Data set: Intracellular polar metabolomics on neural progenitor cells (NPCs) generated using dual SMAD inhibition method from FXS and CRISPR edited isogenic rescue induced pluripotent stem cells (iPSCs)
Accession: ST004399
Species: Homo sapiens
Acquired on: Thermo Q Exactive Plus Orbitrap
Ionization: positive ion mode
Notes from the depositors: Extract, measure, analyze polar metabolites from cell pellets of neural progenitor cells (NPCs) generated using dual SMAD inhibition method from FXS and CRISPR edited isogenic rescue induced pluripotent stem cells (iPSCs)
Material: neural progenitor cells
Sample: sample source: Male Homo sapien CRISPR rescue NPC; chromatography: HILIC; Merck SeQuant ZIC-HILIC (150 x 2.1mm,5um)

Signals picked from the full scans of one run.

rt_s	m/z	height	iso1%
497	181.097	4.4e5	-
497	182.129	4.0e5	-
497	686.097	3.8e5	-
497	225.087	3.8e5	-
497	235.634	3.4e5	-
497	124.041	3.3e5	-
497	272.171	2.8e5	-
497	189.123	2.4e5	-
497	180.113	2.3e5	-
497	304.161	2.2e5	-
497	207.076	1.8e5	-
497	156.113	1.6e5	-
497	208.108	1.6e5	-
497	265.165	1.6e5	-
497	119.118	1.5e5	-
497	243.097	1.4e5	-
497	162.102	1.4e5	-
497	182.092	1.2e5	-
497	160.181	1.1e5	-
498	84.048	3.5e5	-
498	255.097	2.8e5	-
498	111.044	2.5e5	-
498	244.165	2.3e5	-
498	279.159	1.7e5	-
498	166.134	1.5e5	-
498	358.164	1.3e5	-
498	163.053	1.1e5	-
498	261.144	9.9e4	-
500	381.079	5.1e5	-
500	116.034	2.5e5	-
500	97.029	1.8e5	-
500	139.050	1.6e5	-
500	127.039	1.6e5	-
500	146.129	1.4e5	-
500	125.082	1.3e5	-
500	138.066	8.7e4	-
501	87.056	6.4e5	-
501	132.149	2.0e5	-
501	227.102	1.4e5	-
501	329.193	1.2e5	-
501	325.112	1.2e5	-
501	381.224	1.0e5	-
501	409.230	9.6e4	-
501	155.042	9.5e4	-
503	280.186	4.6e5	-
503	360.149	2.4e5	-
503	387.198	1.1e5	-
503	251.069	1.0e5	-
503	196.144	7.4e4	-
504	106.106	5.0e5	-
504	165.102	4.0e5	-
504	253.085	1.3e5	-
504	163.086	1.2e5	-
504	136.087	9.3e4	-
504	209.092	8.5e4	-
505	164.118	6.7e5	-
505	172.060	4.2e5	-
505	246.181	3.1e5	-
505	344.065	2.7e5	-
505	204.134	1.9e5	-
505	235.128	1.1e5	-
505	284.196	1.1e5	-
505	197.128	9.9e4	-
505	388.181	8.4e4	-
505	188.092	8.2e4	-
505	213.159	6.8e4	-
505	136.097	6.3e4	-
507	112.051	4.1e5	-
507	212.053	1.4e5	-
507	352.055	1.0e5	-
507	393.108	9.5e4	-
507	659.125	8.8e4	-
508	331.076	6.3e5	-
508	330.061	2.6e5	-
508	276.155	1.6e5	-
508	428.275	1.2e5	-
510	291.064	3.4e5	-
510	653.121	1.5e5	-
510	98.072	1.2e5	-
510	301.186	1.2e5	-
510	416.373	1.2e5	-
510	175.144	1.1e5	-
510	372.151	9.8e4	-
510	156.149	9.5e4	-
510	144.102	9.3e4	-
510	178.118	6.9e4	-
510	332.058	6.6e4	-
510	143.118	6.4e4	-
511	386.068	4.5e5	-
511	142.032	4.2e5	-
511	290.080	3.9e5	-
511	100.022	3.6e5	-
511	77.022	3.4e5	-
511	637.144	2.9e5	64
511	283.014	1.7e5	-
511	116.017	1.7e5	-
511	316.190	1.6e5	-
511	151.096	1.4e5	-
511	231.181	1.2e5	-
511	480.208	1.2e5	-
